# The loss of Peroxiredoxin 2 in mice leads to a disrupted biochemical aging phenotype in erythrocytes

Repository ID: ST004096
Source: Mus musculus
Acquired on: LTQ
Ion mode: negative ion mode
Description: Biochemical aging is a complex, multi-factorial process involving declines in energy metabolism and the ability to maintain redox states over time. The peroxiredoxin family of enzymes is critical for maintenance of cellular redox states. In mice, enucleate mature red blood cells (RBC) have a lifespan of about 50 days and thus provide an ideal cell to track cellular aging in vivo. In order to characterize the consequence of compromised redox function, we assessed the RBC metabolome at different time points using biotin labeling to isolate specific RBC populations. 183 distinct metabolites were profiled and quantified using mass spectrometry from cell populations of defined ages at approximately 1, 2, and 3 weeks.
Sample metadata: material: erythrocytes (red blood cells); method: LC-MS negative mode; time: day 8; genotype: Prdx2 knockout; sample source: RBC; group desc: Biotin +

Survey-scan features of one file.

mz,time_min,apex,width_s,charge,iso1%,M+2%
228.6,1.07,3.3e3,4,-,-,-
201.1,1.07,2.8e3,16,-,-,-
264.1,1.07,1.0e3,4,-,-,-
364.2,1.07,1.5e3,3,1,31,-
259.1,1.07,1.2e3,6,-,-,-
344.1,1.07,1.2e3,3,-,-,-
274.4,1.07,1.0e3,3,-,-,-
224.1,1.08,3.1e3,3,-,-,-
434.1,1.08,1.7e3,3,1,28,-
338.9,1.08,1.5e3,7,-,-,-
316.5,1.08,1.2e3,10,-,-,-
268.4,1.08,1.1e3,5,-,-,-
299.2,1.08,1.0e3,8,-,-,-
473.2,1.09,1.2e3,5,1,35,-
167.1,1.10,7.3e3,4,-,-,-
338.1,1.10,4.0e3,4,-,-,-
325.1,1.10,2.7e3,4,1,27,27
235.0,1.10,2.3e3,4,-,-,-
271.2,1.10,1.9e3,13,-,-,-
341.1,1.10,1.7e3,3,-,-,-
302.9,1.11,1.1e4,2,1,15,16
197.0,1.11,9.3e3,3,1,22,-
302.2,1.11,2.3e3,3,-,-,-
251.0,1.11,2.0e3,4,-,-,-
247.0,1.11,1.5e3,9,-,-,-
312.6,1.11,1.0e3,5,-,-,-
148.2,1.12,6.1e3,3,-,-,-
212.1,1.12,3.4e3,8,-,-,-
111.2,1.12,2.8e3,9,-,-,-
196.2,1.12,2.5e3,4,-,-,-
330.5,1.12,2.0e3,3,-,-,-
662.9,1.12,1.9e3,2,-,-,-
252.1,1.12,1.3e3,3,-,-,-
337.1,1.12,1.3e3,4,-,-,-
333.5,1.12,1.1e3,8,-,-,-
301.1,1.13,1.1e3,3,-,-,-
296.2,1.13,9.9e2,3,-,-,-
259.2,1.13,9.4e2,4,-,-,-
422.9,1.15,3.1e3,2,1,28,19
274.9,1.15,1.3e3,2,-,-,-
